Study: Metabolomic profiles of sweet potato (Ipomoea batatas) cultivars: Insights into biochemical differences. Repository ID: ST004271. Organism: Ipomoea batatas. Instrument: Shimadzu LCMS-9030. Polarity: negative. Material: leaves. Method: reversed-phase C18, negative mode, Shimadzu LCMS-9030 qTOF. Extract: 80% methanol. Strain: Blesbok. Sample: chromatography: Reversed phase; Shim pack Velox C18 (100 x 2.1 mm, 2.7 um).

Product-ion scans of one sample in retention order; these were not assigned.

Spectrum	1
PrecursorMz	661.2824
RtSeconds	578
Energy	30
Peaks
152.9958:666
171.0061:999
255.2333:304
433.2390:416

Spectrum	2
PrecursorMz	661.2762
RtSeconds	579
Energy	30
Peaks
152.9952:682
171.0057:999
433.2341:658

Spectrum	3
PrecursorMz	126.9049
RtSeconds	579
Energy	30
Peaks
126.9068:999

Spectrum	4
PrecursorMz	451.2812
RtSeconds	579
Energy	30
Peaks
111.7661:60
264.1643:37
283.2640:999

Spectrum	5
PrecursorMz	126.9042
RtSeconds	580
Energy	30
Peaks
126.9011:999

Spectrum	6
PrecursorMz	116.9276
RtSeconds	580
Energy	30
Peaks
100.9247:999

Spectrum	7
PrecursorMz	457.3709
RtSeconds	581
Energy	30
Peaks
313.2584:138
331.2722:36
367.3022:74
385.3148:999
457.3709:220

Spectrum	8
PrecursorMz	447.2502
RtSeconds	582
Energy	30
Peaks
279.2328:999

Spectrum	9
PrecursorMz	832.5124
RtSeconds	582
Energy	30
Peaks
832.5093:999

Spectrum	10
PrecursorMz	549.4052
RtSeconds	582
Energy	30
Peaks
168.6261:999

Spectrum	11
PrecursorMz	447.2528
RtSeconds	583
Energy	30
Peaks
279.2335:999

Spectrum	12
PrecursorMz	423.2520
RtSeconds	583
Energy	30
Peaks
255.2319:999
